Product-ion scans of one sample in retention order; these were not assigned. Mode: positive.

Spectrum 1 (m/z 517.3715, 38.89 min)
[129.9943, 195];[158.9654, 219];[175.9668, 201];[177.0939, 414];
[226.9459, 325];[286.1434, 207];[313.1046, 219];[317.2157, 296];
[427.3745, 177];[472.8050, 213];[485.2363, 213];[515.3468, 243];
[515.4365, 177];[517.3754, 9999]

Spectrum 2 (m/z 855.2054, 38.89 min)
[226.9523, 9854];[297.0721, 8697];[355.0758, 8408];[356.0754, 9131];
[357.0683, 8697];[362.9327, 6667];[372.1051, 6812];[373.0978, 9999];
[399.1804, 6089];[429.0934, 9999];[445.1297, 6667];[446.8917, 7825];
[498.9170, 8697];[721.5298, 6957]

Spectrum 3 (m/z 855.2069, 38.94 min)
[184.0722, 1656];[221.0833, 1263];[226.9509, 1904];[298.0868, 1677];
[299.0688, 1180];[301.0520, 1284];[355.0692, 1615];[356.0722, 1139];
[362.9262, 1056];[371.0968, 1221];[372.1012, 1842];[430.0951, 1511];
[431.0877, 1925];[855.2047, 9999]

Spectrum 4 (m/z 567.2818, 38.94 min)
[90.9782, 267];[103.0184, 302];[145.0664, 258];[158.9637, 5419];
[167.0657, 258];[226.9505, 8256];[227.9530, 267];[228.9637, 329];
[245.0685, 276];[294.9398, 267];[362.9288, 294];[564.1182, 302];
[565.2481, 267];[567.2840, 9999]

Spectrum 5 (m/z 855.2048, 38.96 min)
[184.0692, 769];[223.0594, 1109];[355.0671, 1914];[356.0667, 2344];
[357.0661, 1484];[358.0658, 734];[371.1008, 2110];[372.0970, 930];
[373.1020, 1556];[375.0748, 680];[430.0924, 894];[498.9006, 751];
[722.5552, 894];[855.2084, 9999]

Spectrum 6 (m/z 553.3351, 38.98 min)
[133.0906, 610];[169.0494, 951];[187.0529, 1310];[211.1320, 7842];
[212.1362, 915];[357.1887, 9999];[358.1897, 2531];[362.9446, 682];
[389.2493, 646];[407.2784, 7611];[408.2786, 3015];[479.3033, 736];
[482.2639, 682];[550.6554, 1005]

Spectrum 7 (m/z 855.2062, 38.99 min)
[158.9613, 1099];[184.0759, 1311];[226.9522, 2578];[281.0543, 1078];
[355.0735, 2304];[357.0817, 2030];[358.0839, 972];[359.0274, 994];
[371.0966, 1501];[373.0892, 994];[374.1041, 1057];[431.0862, 1141];
[446.8940, 1416];[855.2189, 9999]

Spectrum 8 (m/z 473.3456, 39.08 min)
[120.9632, 151];[129.9894, 165];[135.0021, 604];[158.9642, 174];
[189.0780, 165];[191.0253, 141];[198.9901, 146];[235.1133, 165];
[437.3012, 141];[457.5543, 198];[462.9492, 156];[471.2945, 179];
[471.3312, 165];[473.3491, 9999]

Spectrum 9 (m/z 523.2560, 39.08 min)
[135.0112, 254];[140.9608, 234];[162.9420, 323];[177.0977, 247];
[178.0919, 213];[201.1936, 254];[270.9749, 227];[301.2178, 199];
[462.8165, 227];[481.3249, 206];[514.2381, 206];[521.2106, 302];
[521.3475, 199];[523.2589, 9999]

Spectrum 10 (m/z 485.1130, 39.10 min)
[135.0097, 893];[149.0410, 638];[155.1154, 851];[188.9555, 660];
[223.0742, 638];[225.0575, 1340];[226.0393, 702];[226.0677, 681];
[284.0457, 1064];[301.0649, 851];[315.1638, 766];[369.1375, 660];
[442.3344, 638];[485.1165, 9999]

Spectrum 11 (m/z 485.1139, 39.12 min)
[117.0438, 364];[134.0145, 395];[208.0412, 364];[223.0625, 597];
[224.0611, 506];[225.0626, 526];[226.0716, 496];[226.9491, 384];
[282.0483, 455];[283.0561, 374];[284.0432, 405];[300.0610, 344];
[483.2681, 445];[485.1172, 9999]

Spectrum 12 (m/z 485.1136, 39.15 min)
[135.0070, 214];[207.0274, 267];[209.0341, 422];[213.0114, 203];
[224.0616, 449];[225.0572, 401];[226.0574, 193];[226.9514, 503];
[227.0564, 283];[283.0371, 283];[293.1985, 198];[470.0944, 219];
[482.2823, 214];[485.1157, 9999]

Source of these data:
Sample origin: Pseudomonas aeruginosa
Mass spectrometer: maXis
Preparation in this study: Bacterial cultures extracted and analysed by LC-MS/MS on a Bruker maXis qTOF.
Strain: PAO1 phzF2 transposon mutant
Genotype: phzF2 transposon insertion mutant
Data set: Paeruginosa PAO1 - PhzF2 metabolomics
